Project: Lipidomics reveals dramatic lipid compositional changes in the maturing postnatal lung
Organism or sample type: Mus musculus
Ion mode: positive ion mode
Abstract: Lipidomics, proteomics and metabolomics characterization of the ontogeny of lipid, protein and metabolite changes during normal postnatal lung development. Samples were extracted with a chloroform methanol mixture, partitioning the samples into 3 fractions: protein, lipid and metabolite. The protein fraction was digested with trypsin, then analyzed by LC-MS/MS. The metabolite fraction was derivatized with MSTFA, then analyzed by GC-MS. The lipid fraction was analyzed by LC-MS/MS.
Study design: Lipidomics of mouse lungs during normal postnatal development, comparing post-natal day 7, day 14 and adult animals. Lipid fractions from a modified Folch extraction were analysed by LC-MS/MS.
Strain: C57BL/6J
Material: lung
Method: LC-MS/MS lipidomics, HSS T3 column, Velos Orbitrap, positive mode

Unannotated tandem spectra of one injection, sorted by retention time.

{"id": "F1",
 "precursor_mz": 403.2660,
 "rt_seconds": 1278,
 "mass_to_charge": [173.0915,177.1876,240.1582,264.2314,283.2611,284.2643,293.2240,311.2334,373.4139,403.2708],
 "intensity": [0.015,0.017,0.016,0.016,0.049,0.105,0.073,0.108,0.017,1.000]}

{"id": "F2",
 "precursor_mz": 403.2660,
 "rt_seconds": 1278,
 "mass_to_charge": [255.0790,269.1692,283.1589,284.1518,293.1642,311.1692,311.9349,329.2110,343.2601,385.2863],
 "intensity": [0.062,0.179,0.386,0.427,0.299,1.000,0.058,0.148,0.079,0.357]}

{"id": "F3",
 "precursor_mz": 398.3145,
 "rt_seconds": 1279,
 "mass_to_charge": [105.0012,138.9328,158.1666,237.2210,255.2284,277.1847,306.2492,324.2595,339.2513,339.3074],
 "intensity": [0.188,0.170,0.164,0.379,0.305,0.176,1.000,0.369,0.766,0.461]}

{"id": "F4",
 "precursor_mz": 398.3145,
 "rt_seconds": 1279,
 "mass_to_charge": [288.2704,289.2808,299.1289,325.1819,338.2133,339.2133,353.3268,363.3250,380.2527,381.2740],
 "intensity": [0.089,0.125,0.465,0.188,0.104,0.285,0.086,0.118,0.503,1.000]}

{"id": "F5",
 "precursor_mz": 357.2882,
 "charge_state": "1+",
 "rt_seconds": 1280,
 "mass_to_charge": [245.1029,246.1667,247.1912,263.1951,264.1885,265.1897,267.2836,283.2026,296.2541,339.2347],
 "intensity": [0.241,0.118,0.302,0.317,0.277,1.000,0.128,0.258,0.104,0.912]}

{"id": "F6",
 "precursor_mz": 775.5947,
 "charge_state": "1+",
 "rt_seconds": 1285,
 "mass_to_charge": [494.2368,495.2708,701.4238,702.4172,715.5200,716.3120,717.3824,734.4761,757.4923,758.3812],
 "intensity": [0.308,0.374,1.000,0.350,0.304,0.228,0.366,0.219,0.590,0.287]}

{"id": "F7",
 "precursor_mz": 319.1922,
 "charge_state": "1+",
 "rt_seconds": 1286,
 "mass_to_charge": [150.8993,207.1267,221.1721,245.1788,249.1866,259.0771,283.1459,287.1392,301.1479,302.2368],
 "intensity": [0.170,0.110,0.210,0.146,0.110,0.130,0.238,0.150,1.000,0.143]}

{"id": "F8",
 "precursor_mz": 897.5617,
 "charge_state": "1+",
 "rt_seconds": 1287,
 "mass_to_charge": [417.2692,460.2570,583.2568,614.2979,712.6604,836.4913,837.4304,854.3313,879.6215,880.6410],
 "intensity": [0.106,1.000,0.236,0.136,0.244,0.287,0.044,0.146,0.089,0.055]}

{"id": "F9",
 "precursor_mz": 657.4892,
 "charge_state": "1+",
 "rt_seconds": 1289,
 "mass_to_charge": [303.1081,304.1060,377.2017,378.1670,395.2100,639.4480,640.4600],
 "intensity": [1.000,0.128,0.316,0.041,0.111,0.213,0.044]}

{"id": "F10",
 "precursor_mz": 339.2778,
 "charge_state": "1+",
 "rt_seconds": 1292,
 "mass_to_charge": [164.0434,245.1611,246.2114,247.2496,263.1678,264.1561,265.1862,303.2088,321.2203,322.3072],
 "intensity": [0.146,0.393,0.352,0.813,0.304,0.305,0.859,0.161,1.000,0.178]}

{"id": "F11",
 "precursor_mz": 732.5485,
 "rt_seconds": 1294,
 "mass_to_charge": [184.0106,184.8036,328.2212,354.2468,396.2708,640.5215,658.4470,696.5016,714.5414,715.5692],
 "intensity": [1.000,0.029,0.044,0.042,0.033,0.145,0.119,0.029,0.106,0.056]}

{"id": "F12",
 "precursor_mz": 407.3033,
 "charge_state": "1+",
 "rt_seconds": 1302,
 "mass_to_charge": [295.2169,296.2413,297.2269,313.2242,314.2471,315.2271,325.2817,333.2550,388.2743,389.2846],
 "intensity": [0.090,0.156,0.229,0.251,0.454,1.000,0.105,0.106,0.091,0.665]}

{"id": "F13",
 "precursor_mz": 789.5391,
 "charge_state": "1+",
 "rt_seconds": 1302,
 "mass_to_charge": [184.0722,185.0757,403.2602,409.2701,453.2751,459.2894,477.2953,509.3037,527.3112,789.5400],
 "intensity": [0.176,0.024,0.028,0.007,0.014,0.005,0.016,0.008,0.011,1.000]}

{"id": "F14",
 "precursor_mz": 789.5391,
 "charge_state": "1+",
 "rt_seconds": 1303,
 "mass_to_charge": [184.0033,403.2000,404.2485,453.2352,454.3219,459.2919,477.3697,509.3234,604.4888,671.5159],
 "intensity": [0.429,1.000,0.262,0.504,0.254,0.168,0.168,0.177,0.854,0.244]}

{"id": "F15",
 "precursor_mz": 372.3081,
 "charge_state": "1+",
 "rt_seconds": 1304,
 "mass_to_charge": [245.2785,263.1839,283.1912,284.1787,313.2267,329.9624,337.2232,354.3529,355.2326,356.1682],
 "intensity": [0.030,0.137,0.701,0.047,0.053,0.034,0.267,0.055,1.000,0.118]}

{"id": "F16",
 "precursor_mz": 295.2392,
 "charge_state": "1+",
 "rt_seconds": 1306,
 "mass_to_charge": [171.0160,199.1415,203.0724,211.1617,213.1592,225.1150,239.0483,253.1201,259.2527,277.1301],
 "intensity": [0.111,0.100,0.198,0.052,0.098,0.069,0.083,0.059,0.049,1.000]}

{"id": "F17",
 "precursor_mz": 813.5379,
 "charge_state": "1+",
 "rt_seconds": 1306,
 "mass_to_charge": [104.1064,124.9991,184.0720,207.9970,427.2594,606.5525,628.5290,813.5395],
 "intensity": [0.031,0.031,1.000,0.069,0.030,0.025,0.021,0.622]}

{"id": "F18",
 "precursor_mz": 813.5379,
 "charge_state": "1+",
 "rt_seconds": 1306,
 "mass_to_charge": [183.9754,427.1406,483.2975,627.4852,628.5284,726.6073,728.5621,795.5310,796.5631,813.5393],
 "intensity": [0.278,0.079,0.032,0.064,0.740,0.041,0.037,0.097,0.034,1.000]}

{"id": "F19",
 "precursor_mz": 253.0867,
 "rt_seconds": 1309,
 "mass_to_charge": [138.0491,178.1764,192.9845,194.9792,196.1241,207.1565,211.0585,217.2161,235.1646,236.1573],
 "intensity": [0.291,0.170,0.074,0.157,0.565,0.033,0.158,0.041,1.000,0.427]}

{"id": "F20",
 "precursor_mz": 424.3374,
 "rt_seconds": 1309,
 "mass_to_charge": [295.1227,301.2354,315.2097,353.2493,364.1911,365.1643,366.3872,379.2813,406.2768,407.2457],
 "intensity": [0.233,0.138,0.082,0.082,0.225,0.255,0.075,0.127,0.536,1.000]}

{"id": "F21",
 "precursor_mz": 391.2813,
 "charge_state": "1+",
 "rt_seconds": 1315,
 "mass_to_charge": [71.0701,113.0508,148.9314,166.9180,251.0306,260.9963,279.0543,345.3111,373.2086,374.0815],
 "intensity": [0.172,0.400,0.990,0.280,0.060,0.253,1.000,0.045,0.166,0.054]}

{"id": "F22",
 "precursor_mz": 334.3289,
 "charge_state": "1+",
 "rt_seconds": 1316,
 "mass_to_charge": [107.0682,143.0992,167.2013,222.2244,243.2153,260.2200,277.2918,289.1823,316.2316,317.1954],
 "intensity": [0.998,0.061,0.058,0.064,0.169,0.065,0.071,1.000,0.226,0.261]}

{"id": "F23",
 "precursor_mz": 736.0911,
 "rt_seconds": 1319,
 "mass_to_charge": [184.0720,185.0756,186.0765],
 "intensity": [1.000,0.138,0.026]}

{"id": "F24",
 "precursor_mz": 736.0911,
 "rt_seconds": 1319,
 "mass_to_charge": [184.0085,185.0644,719.0253,719.9990],
 "intensity": [0.348,0.058,1.000,0.041]}

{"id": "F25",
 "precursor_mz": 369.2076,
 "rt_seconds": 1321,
 "mass_to_charge": [259.2011,277.2210,295.2736,307.3538,309.1752,313.2073,327.1025,333.3084,351.2531,352.2738],
 "intensity": [0.080,0.137,0.383,0.073,0.172,0.090,0.193,0.081,1.000,0.172]}

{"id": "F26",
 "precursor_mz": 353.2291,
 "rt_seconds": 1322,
 "mass_to_charge": [123.0459,243.2168,261.2101,279.2758,293.1821,296.3664,297.2824,317.2906,335.2580,336.2956],
 "intensity": [0.056,0.132,0.575,1.000,0.097,0.075,0.100,0.058,0.624,0.585]}

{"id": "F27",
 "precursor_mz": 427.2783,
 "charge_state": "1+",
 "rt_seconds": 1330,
 "mass_to_charge": [111.0433,144.1007,265.2496,367.2816,368.2843,427.2787],
 "intensity": [0.008,0.010,0.009,0.037,0.012,1.000]}

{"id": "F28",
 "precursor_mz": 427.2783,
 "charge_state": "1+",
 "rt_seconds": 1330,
 "mass_to_charge": [129.1167,265.3171,269.2202,287.2089,311.3074,324.2484,353.3097,367.2656,368.2870,409.3398],
 "intensity": [0.084,0.108,0.848,0.230,0.091,0.135,0.076,1.000,0.410,0.228]}

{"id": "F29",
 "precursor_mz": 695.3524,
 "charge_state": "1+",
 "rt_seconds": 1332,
 "mass_to_charge": [183.9865,353.1281,548.2469,597.5063,601.4545,634.1966,635.3683,637.2856,676.4224,677.4906],
 "intensity": [0.636,0.593,0.139,0.230,0.144,0.137,0.201,0.447,0.217,1.000]}

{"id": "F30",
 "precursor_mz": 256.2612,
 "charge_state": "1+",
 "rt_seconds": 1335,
 "mass_to_charge": [128.0994,142.1704,181.1714,196.1581,214.0877,215.2122,220.1499,238.1094,239.1435,247.2005],
 "intensity": [0.120,0.128,0.127,0.270,0.171,0.184,0.168,1.000,0.206,0.191]}

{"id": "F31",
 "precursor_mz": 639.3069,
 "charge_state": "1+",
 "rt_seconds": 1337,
 "mass_to_charge": [338.0248,339.0265,393.0844,394.0873,395.0887,526.1795,527.1825,582.2419,583.2446,639.3071],
 "intensity": [0.035,0.033,0.043,0.089,0.071,0.170,0.358,0.216,1.000,0.127]}

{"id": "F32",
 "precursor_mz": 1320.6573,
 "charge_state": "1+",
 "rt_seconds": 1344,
 "mass_to_charge": [684.5756,738.6053,872.4537,1064.7421,1194.6616,1232.3082,1235.4895,1272.7964,1276.6549,1302.4407],
 "intensity": [0.518,0.468,0.698,0.619,0.354,1.000,0.477,0.717,0.750,0.452]}

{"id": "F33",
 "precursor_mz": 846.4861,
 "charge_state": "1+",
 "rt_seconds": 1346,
 "mass_to_charge": [183.9626,210.1373,601.6398,660.7749,661.6553,749.0027,785.1476,810.4934,828.5511,829.6763],
 "intensity": [0.183,0.109,0.049,0.098,1.000,0.043,0.047,0.057,0.354,0.144]}

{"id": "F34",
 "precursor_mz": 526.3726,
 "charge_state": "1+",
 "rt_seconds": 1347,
 "mass_to_charge": [184.0093,185.0066,186.0241,469.1164,470.0927,471.0966,507.3611,508.3497],
 "intensity": [0.239,0.106,0.072,0.196,1.000,0.036,0.027,0.355]}

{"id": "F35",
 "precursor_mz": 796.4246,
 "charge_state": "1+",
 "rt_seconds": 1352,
 "mass_to_charge": [184.0035,593.4931,655.5850,659.4882,711.4315,722.6818,736.3680,737.4017,778.3914,779.3069],
 "intensity": [0.474,0.131,0.736,0.250,0.174,0.200,0.502,0.230,1.000,0.216]}

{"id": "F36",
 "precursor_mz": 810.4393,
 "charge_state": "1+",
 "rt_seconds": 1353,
 "mass_to_charge": [174.1421,183.9828,593.2194,608.9585,625.5712,627.5781,750.3892,751.4463,792.4078,793.5345],
 "intensity": [0.096,1.000,0.062,0.064,0.280,0.092,0.100,0.446,0.326,0.112]}

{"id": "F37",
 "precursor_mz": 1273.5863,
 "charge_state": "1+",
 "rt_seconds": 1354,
 "mass_to_charge": [469.1915,525.1510,581.2036,637.2794],
 "intensity": [0.027,0.141,0.346,1.000]}

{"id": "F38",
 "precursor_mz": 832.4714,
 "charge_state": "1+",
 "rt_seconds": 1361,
 "mass_to_charge": [184.0397,196.1920,355.0916,356.2400,648.6118,659.2901,773.6794,774.6058,815.5648,816.3516],
 "intensity": [0.424,0.384,0.617,0.331,0.821,0.611,0.356,1.000,0.693,0.417]}

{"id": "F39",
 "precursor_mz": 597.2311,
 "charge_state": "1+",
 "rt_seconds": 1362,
 "mass_to_charge": [147.1150,149.0944,353.0159,369.1797,393.0844,409.0785,485.1089,499.3486,541.1710,597.2328],
 "intensity": [0.065,0.081,0.293,0.284,0.082,0.126,0.479,0.079,1.000,0.401]}

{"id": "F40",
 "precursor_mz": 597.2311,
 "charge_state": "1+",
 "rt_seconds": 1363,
 "mass_to_charge": [359.0446,369.2198,485.2014,499.4029,537.2897,538.4014,541.1093,542.1332,579.3289,580.5884],
 "intensity": [0.046,0.135,0.097,0.130,0.036,0.033,1.000,0.039,0.122,0.049]}

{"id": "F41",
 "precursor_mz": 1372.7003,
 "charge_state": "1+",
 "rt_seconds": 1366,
 "mass_to_charge": [735.5159,736.4011,992.6467,1019.6750,1041.5376,1066.5635,1222.6497,1312.5657,1354.9285,1358.4060],
 "intensity": [1.000,0.435,0.222,0.343,0.309,0.178,0.330,0.186,0.255,0.225]}

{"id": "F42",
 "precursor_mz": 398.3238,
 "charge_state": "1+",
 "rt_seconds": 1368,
 "mass_to_charge": [199.0949,219.1341,249.9900,299.2198,309.2880,339.1375,363.3022,366.8187,380.3016,381.2560],
 "intensity": [0.177,0.079,0.067,0.890,0.279,0.117,0.103,0.066,0.419,1.000]}

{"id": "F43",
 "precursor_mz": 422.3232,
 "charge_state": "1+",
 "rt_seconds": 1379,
 "mass_to_charge": [155.0595,295.2466,313.2098,341.2108,359.1460,363.2760,377.2575,387.3160,404.3211,405.2572],
 "intensity": [0.036,0.075,0.211,0.055,0.060,0.190,0.175,0.119,0.240,1.000]}

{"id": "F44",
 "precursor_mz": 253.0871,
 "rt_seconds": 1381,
 "mass_to_charge": [138.0884,178.0811,193.1524,194.1652,195.0758,196.0958,210.9931,217.2244,235.1403,236.1297],
 "intensity": [0.384,0.204,0.085,0.108,0.134,0.672,0.240,0.071,1.000,0.369]}

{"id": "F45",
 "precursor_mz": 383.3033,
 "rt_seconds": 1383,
 "mass_to_charge": [247.2385,271.2314,272.2595,273.2046,289.1991,290.2006,291.1733,309.2527,347.2459,365.2621],
 "intensity": [0.053,0.124,0.082,0.303,0.260,0.382,0.991,0.092,0.041,1.000]}

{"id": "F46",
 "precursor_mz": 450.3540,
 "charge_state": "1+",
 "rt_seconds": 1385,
 "mass_to_charge": [109.0998,137.0169,163.1350,329.2303,330.2326,351.2218,376.2271,393.0740,394.0882,450.3477],
 "intensity": [0.101,0.169,0.096,0.212,0.092,0.217,0.542,0.088,0.190,1.000]}

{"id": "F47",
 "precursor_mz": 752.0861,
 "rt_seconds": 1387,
 "mass_to_charge": [184.0511,364.2500,389.3750,611.5447,677.4854,692.4977,693.4779,733.7373,734.8713,735.8533],
 "intensity": [0.047,0.161,0.045,0.056,0.047,0.105,0.226,0.117,1.000,0.045]}

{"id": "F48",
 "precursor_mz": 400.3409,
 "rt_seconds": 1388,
 "mass_to_charge": [85.0885,199.1182,239.1654,299.1000,300.0822,311.3044,341.2364,342.1962,382.3573,383.3436],
 "intensity": [0.107,0.049,0.133,0.125,0.218,0.091,1.000,0.085,0.153,0.075]}

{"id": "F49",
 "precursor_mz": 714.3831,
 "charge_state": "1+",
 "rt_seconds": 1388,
 "mass_to_charge": [181.0247,184.0718,245.0918,283.1075,283.2611,313.1178,369.1800,557.2018,613.2642,669.3267],
 "intensity": [0.347,0.104,0.072,0.154,0.344,0.403,1.000,0.435,0.536,0.189]}

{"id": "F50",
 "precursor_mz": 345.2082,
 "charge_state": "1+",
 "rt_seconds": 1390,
 "mass_to_charge": [171.0570,224.0962,285.1647,289.1874,300.1490,309.1196,317.2455,323.9860,327.2452,328.2249],
 "intensity": [0.224,0.171,0.261,0.102,0.217,0.133,0.087,0.124,1.000,0.215]}

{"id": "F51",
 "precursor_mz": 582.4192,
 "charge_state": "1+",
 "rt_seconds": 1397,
 "mass_to_charge": [184.1071,258.0527,524.3135,525.3491,526.1835,527.1960,528.0889,552.2900,565.3741,566.3693],
 "intensity": [0.056,0.026,0.131,1.000,0.116,0.818,0.027,0.032,0.388,0.145]}

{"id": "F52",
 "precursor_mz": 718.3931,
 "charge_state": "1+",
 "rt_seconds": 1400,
 "mass_to_charge": [184.0744,524.4052,525.4021,533.5275,577.5483,667.2615,700.6062,701.5114],
 "intensity": [0.225,1.000,0.026,0.024,0.101,0.144,0.033,0.028]}

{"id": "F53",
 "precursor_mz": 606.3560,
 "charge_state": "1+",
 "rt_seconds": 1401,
 "mass_to_charge": [240.0636,265.2346,321.8870,364.2455,516.3125,546.3229,547.2605,548.3630,588.2715,589.3553],
 "intensity": [0.082,0.086,0.396,0.058,0.173,0.507,0.706,0.057,1.000,0.069]}

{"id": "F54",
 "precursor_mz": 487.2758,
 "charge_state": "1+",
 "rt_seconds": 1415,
 "mass_to_charge": [146.9183,341.2890,342.2431,363.3471,427.2180,431.3355,443.2231,444.2436,469.3303],
 "intensity": [0.756,1.000,0.120,0.212,0.041,0.023,0.236,0.033,0.054]}

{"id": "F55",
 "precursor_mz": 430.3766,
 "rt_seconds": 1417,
 "mass_to_charge": [268.2713,269.1659,318.8635,320.9961,339.2386,369.3279,370.2577,371.2246,413.2542,415.2060],
 "intensity": [0.076,0.076,0.063,0.204,0.500,0.127,0.856,1.000,0.198,0.074]}

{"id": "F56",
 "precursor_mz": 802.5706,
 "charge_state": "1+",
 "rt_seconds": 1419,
 "mass_to_charge": [184.0616,462.3354,546.4003,603.4672,743.5712,744.4961,758.6831,770.5872,784.5967,785.5012],
 "intensity": [0.629,0.122,0.346,0.104,1.000,0.122,0.093,0.150,0.830,0.240]}

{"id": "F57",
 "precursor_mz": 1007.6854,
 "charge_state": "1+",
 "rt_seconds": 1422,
 "mass_to_charge": [465.2475,484.5885,524.4838,525.4559,526.3920,587.3954,588.2928,885.6320,946.6163,989.6763],
 "intensity": [0.113,0.172,0.107,0.131,1.000,0.075,0.087,0.199,0.456,0.130]}

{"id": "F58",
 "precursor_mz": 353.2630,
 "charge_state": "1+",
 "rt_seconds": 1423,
 "mass_to_charge": [97.1129,137.1330,151.1496,193.2206,279.1482,293.0638,295.2065,317.3463,335.1618,336.3027],
 "intensity": [0.132,0.165,0.208,0.202,0.154,0.225,0.271,0.232,1.000,0.216]}

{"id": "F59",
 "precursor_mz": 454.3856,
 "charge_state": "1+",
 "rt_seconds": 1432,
 "mass_to_charge": [255.1570,269.2278,283.1974,293.2371,297.1917,311.2960,325.2971,339.2233,395.2917,436.2935],
 "intensity": [0.134,0.207,0.206,0.292,0.201,0.259,0.207,0.183,1.000,0.358]}

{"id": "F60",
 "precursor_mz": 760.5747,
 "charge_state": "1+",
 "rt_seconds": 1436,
 "mass_to_charge": [183.9678,504.2594,505.2013,699.4126,700.3275,701.4686,730.4041,742.5448],
 "intensity": [0.820,1.000,0.023,0.343,0.024,0.022,0.031,0.025]}

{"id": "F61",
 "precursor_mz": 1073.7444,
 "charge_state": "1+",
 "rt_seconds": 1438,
 "mass_to_charge": [506.3421,524.3413,532.3627,538.3334,550.3738,551.3514,564.4431,627.4415,653.4670],
 "intensity": [0.133,0.870,0.163,0.074,1.000,0.022,0.068,0.318,0.294]}

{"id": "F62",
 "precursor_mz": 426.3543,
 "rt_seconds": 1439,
 "mass_to_charge": [265.1713,269.1747,283.2300,297.1574,367.2552,368.1985,381.3228,408.2530,409.2847,426.3503],
 "intensity": [0.159,0.103,0.143,0.103,1.000,0.085,0.082,0.122,0.088,0.604]}

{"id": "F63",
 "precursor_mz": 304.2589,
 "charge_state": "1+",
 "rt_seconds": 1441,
 "mass_to_charge": [112.0990,219.1689,221.2552,223.2386,231.2195,244.1664,274.7779,285.3178,286.2556,287.3605],
 "intensity": [0.132,0.099,0.114,0.158,0.129,0.510,0.160,0.562,1.000,0.302]}

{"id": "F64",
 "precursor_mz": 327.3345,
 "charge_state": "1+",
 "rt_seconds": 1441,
 "mass_to_charge": [93.9921,93.9941,96.9878,98.9837,174.9929,191.7697,227.0645,310.2958,320.9212],
 "intensity": [0.081,0.079,0.114,1.000,0.135,0.095,0.109,0.117,0.105]}

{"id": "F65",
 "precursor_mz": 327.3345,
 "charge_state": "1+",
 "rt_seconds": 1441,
 "mass_to_charge": [137.1190,211.2283,250.9512,252.0728,253.2495,255.1545,267.2813,268.2974,309.2354,310.2724],
 "intensity": [0.056,0.070,1.000,0.107,0.189,0.077,0.189,0.088,0.632,0.175]}

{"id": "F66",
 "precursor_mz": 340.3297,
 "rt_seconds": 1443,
 "mass_to_charge": [123.0196,265.2803,267.3129,279.2201,280.1423,281.1903,285.2525,298.2321,322.1821,323.2549],
 "intensity": [0.105,0.108,0.246,0.118,1.000,0.177,0.353,0.169,0.491,0.231]}

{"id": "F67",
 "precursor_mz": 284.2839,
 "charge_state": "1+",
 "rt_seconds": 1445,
 "mass_to_charge": [136.1242,157.1651,165.1018,247.2060,248.2131,249.2491,266.2347,267.2336],
 "intensity": [0.021,0.020,0.022,0.064,0.145,0.472,0.313,1.000]}

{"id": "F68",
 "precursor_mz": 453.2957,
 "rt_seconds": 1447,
 "mass_to_charge": [259.0609,297.1703,311.1315,393.2964,394.3037,395.2740,418.3041,434.3577,435.3162,453.2915],
 "intensity": [0.074,0.033,0.032,0.150,0.054,0.080,0.050,0.035,0.134,1.000]}

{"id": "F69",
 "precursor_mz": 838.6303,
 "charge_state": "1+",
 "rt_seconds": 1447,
 "mass_to_charge": [104.1065,184.0720,341.3030,418.3696,439.2612,480.3235,498.3339,838.6246],
 "intensity": [0.409,0.304,0.477,0.022,0.337,0.072,1.000,0.115]}

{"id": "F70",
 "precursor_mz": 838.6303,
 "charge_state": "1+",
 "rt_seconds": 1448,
 "mass_to_charge": [184.1292,304.3445,341.2924,498.3815,499.3442,653.6063,779.6410,820.6185],
 "intensity": [0.024,0.022,0.042,1.000,0.032,0.260,0.050,0.069]}

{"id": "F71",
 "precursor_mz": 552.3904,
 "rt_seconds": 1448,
 "mass_to_charge": [104.1064,105.1097,184.0719,185.0754,186.0761,295.1921,296.1950,313.2024,314.2062,552.3896],
 "intensity": [0.528,0.146,1.000,0.320,0.190,0.224,0.188,0.309,0.287,0.452]}

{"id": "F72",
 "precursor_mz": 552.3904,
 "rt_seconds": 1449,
 "mass_to_charge": [184.0027,185.0006,185.9675,295.1650,296.1531,314.1601,532.4098,533.5848,534.3501,535.3255],
 "intensity": [0.170,0.051,0.047,0.593,0.588,0.022,0.043,0.079,1.000,0.036]}

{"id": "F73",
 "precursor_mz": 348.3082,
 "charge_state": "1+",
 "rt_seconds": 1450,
 "mass_to_charge": [107.1408,237.0904,266.1655,284.2689,285.1372,288.2682,303.1010,313.2227,330.2308,331.2070],
 "intensity": [0.155,0.040,0.043,0.158,0.122,0.093,0.168,0.071,0.277,1.000]}

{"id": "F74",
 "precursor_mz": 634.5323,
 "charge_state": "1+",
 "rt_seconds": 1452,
 "mass_to_charge": [104.1065,124.9991,184.0719,185.0761,305.2308,315.2361,323.2416,341.2495,371.2620,372.2572],
 "intensity": [0.140,0.048,1.000,0.061,0.122,0.097,0.344,0.095,0.804,0.041]}

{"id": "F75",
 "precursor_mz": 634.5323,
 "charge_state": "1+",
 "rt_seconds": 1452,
 "mass_to_charge": [184.0876,305.1975,371.3385,379.2003,561.5162,574.4808,575.5494,576.4528,616.4911,617.4553],
 "intensity": [0.391,1.000,0.313,0.393,0.217,0.220,0.089,0.132,0.392,0.979]}

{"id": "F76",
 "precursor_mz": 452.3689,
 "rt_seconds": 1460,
 "mass_to_charge": [309.3541,378.2178,379.2777,393.2969,407.1837,417.3132,434.2684,435.2664,443.0041,443.7827],
 "intensity": [0.147,0.271,0.186,0.532,0.414,0.148,1.000,0.505,0.551,0.188]}

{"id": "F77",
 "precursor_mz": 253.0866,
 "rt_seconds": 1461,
 "mass_to_charge": [138.0868,178.0993,194.2387,195.0342,196.1232,207.1583,210.9886,217.1594,235.1724,236.1954],
 "intensity": [0.219,0.169,0.061,0.163,0.632,0.060,0.223,0.060,1.000,0.339]}

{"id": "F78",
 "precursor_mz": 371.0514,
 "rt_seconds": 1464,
 "mass_to_charge": [129.0504,194.9950,241.1996,259.2370,279.2842,294.9925,311.1463,328.9595,353.2185,355.0311],
 "intensity": [0.062,0.152,0.063,0.174,0.133,0.092,0.140,0.700,0.517,1.000]}

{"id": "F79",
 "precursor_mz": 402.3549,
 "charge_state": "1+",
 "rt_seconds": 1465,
 "mass_to_charge": [283.1461,311.2221,328.1479,329.2207,342.2385,343.2395,357.1491,366.2674,384.2375,385.2088],
 "intensity": [0.659,0.167,0.646,0.125,0.125,0.108,0.345,0.137,1.000,0.389]}

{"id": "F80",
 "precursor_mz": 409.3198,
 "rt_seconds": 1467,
 "mass_to_charge": [121.1003,203.1782,204.1813,299.2624,315.2660,316.2697,317.2728,335.2827,391.3085,409.3193],
 "intensity": [0.031,0.034,0.050,0.050,0.059,0.098,0.330,0.063,0.040,1.000]}

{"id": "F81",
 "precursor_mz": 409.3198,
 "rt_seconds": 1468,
 "mass_to_charge": [217.1730,218.1793,297.2696,299.2495,315.2663,316.2559,317.2391,325.1832,335.2728,391.3226],
 "intensity": [0.074,0.084,0.128,0.228,0.206,0.280,1.000,0.085,0.097,0.682]}

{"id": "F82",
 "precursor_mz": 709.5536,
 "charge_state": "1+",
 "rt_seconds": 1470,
 "mass_to_charge": [104.1063,184.0719,185.0757,186.0763,305.2314,323.2410,341.2515,371.2618,397.2774,488.2816],
 "intensity": [0.131,1.000,0.293,0.252,0.085,0.358,0.149,0.491,0.460,0.108]}

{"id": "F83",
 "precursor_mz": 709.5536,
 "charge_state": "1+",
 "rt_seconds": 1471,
 "mass_to_charge": [184.0526,371.2388,397.2478,427.2122,547.4210,617.4689,635.4988,650.5674,673.5642,691.5507],
 "intensity": [0.250,0.873,0.583,0.314,0.300,0.641,0.695,0.196,0.182,1.000]}

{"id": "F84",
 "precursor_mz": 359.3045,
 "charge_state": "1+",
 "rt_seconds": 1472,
 "mass_to_charge": [247.2183,249.2887,265.1844,266.2298,267.2209,283.3383,284.2484,285.2203,339.3156,341.2730],
 "intensity": [0.077,0.152,0.236,0.335,0.818,0.115,0.216,0.578,0.069,1.000]}

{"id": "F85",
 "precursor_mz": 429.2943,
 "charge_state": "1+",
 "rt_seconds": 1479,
 "mass_to_charge": [147.9056,154.2020,231.9029,310.3025,311.2943,317.7183,370.3031,371.3036,389.6698,429.2947],
 "intensity": [0.019,0.018,0.017,0.019,0.031,0.017,0.074,0.047,0.018,1.000]}

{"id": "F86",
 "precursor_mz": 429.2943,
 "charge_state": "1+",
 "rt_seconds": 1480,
 "mass_to_charge": [268.2236,311.3344,318.9656,320.9127,341.0640,342.0662,356.3376,370.3340,371.3482,412.3719],
 "intensity": [0.108,0.120,0.099,0.225,0.077,0.295,0.049,1.000,0.243,0.176]}

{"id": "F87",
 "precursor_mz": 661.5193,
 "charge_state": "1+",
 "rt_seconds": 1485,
 "mass_to_charge": [305.2304,323.2411,339.2870,341.2513,379.2678,397.2774,643.5095,661.5206],
 "intensity": [0.153,0.666,0.057,0.237,0.068,1.000,0.045,0.387]}

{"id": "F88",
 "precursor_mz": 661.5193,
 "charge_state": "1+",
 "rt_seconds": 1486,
 "mass_to_charge": [305.1614,306.2295,323.2220,379.2057,397.2120,398.2548,587.4468,588.4539,643.4708,644.4704],
 "intensity": [1.000,0.147,0.044,0.328,0.487,0.069,0.213,0.070,0.592,0.156]}

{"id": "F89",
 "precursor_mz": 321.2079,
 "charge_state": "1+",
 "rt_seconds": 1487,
 "mass_to_charge": [153.1115,211.0302,247.0483,249.2402,261.0505,264.2232,279.2587,285.1991,303.1363,304.2173],
 "intensity": [0.174,0.198,0.221,0.284,0.292,0.210,0.208,0.241,1.000,0.287]}

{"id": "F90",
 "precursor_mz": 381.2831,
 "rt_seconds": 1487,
 "mass_to_charge": [106.8883,153.1141,260.9579,321.2070,323.2422,339.2126,339.2450,341.1815,351.3085,381.2854],
 "intensity": [0.022,0.017,0.019,0.149,0.054,0.043,0.034,0.017,0.020,1.000]}

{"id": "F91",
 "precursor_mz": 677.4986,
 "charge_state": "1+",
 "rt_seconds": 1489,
 "mass_to_charge": [124.9991,184.0721,321.2079,322.2112,339.2177,340.2206],
 "intensity": [0.024,1.000,0.148,0.110,0.060,0.043]}

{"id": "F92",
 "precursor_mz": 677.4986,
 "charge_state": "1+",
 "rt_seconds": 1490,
 "mass_to_charge": [183.9840,321.1111,322.1517,395.2122,396.1849,618.3860,619.3448,620.3364,660.4825,661.4519],
 "intensity": [1.000,0.244,0.251,0.294,0.317,0.029,0.023,0.023,0.102,0.068]}

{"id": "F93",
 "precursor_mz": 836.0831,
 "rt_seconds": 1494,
 "mass_to_charge": [183.9778,651.4955,652.5032,738.6454,748.5789,749.4441,776.2758,777.5121,818.1731,819.1577],
 "intensity": [0.071,0.462,0.043,0.033,0.085,0.046,1.000,0.229,0.186,0.132]}

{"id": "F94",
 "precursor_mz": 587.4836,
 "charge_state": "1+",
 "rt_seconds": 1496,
 "mass_to_charge": [305.2305,323.2411,341.2514],
 "intensity": [0.289,1.000,0.297]}

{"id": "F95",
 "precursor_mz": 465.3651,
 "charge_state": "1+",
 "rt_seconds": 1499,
 "mass_to_charge": [126.0214,184.0202,218.9529,254.8991,352.0412,417.2539,446.1365,453.7113],
 "intensity": [1.000,0.411,0.444,0.436,0.408,0.776,0.415,0.509]}

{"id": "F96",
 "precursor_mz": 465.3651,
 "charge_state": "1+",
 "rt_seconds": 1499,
 "mass_to_charge": [311.3508,312.3325,380.3796,405.0859,406.2263,407.2055,421.3301,429.4479,447.4674,448.3571],
 "intensity": [0.067,0.140,0.080,0.149,0.111,0.146,0.069,0.061,0.671,1.000]}

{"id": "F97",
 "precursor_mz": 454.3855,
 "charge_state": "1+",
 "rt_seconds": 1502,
 "mass_to_charge": [283.2495,294.3115,298.2345,321.3209,339.1594,340.2952,395.2345,396.2924,397.2249,437.2856],
 "intensity": [0.097,0.189,0.106,0.100,0.124,0.115,1.000,0.640,0.498,0.320]}

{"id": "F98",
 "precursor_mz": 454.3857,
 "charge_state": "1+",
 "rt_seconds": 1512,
 "mass_to_charge": [269.1333,283.1445,293.2668,297.1536,311.2109,325.2143,339.2336,395.3289,436.3716,454.3806],
 "intensity": [0.115,0.144,0.167,0.150,0.136,0.127,0.126,0.590,0.175,1.000]}

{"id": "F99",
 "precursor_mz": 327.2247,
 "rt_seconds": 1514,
 "mass_to_charge": [175.0877,197.1916,250.9165,252.0287,253.1662,267.2249,281.2664,295.2879,309.2529,310.2907],
 "intensity": [0.099,0.067,1.000,0.070,0.193,0.197,0.079,0.137,0.488,0.330]}

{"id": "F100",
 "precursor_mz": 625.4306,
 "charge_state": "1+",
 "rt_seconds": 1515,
 "mass_to_charge": [219.1417,339.2592,437.3467,438.4138,548.7454,549.4400,566.4866,567.3682,607.4558,608.4379],
 "intensity": [0.069,0.056,1.000,0.047,0.042,0.265,0.140,0.772,0.314,0.149]}
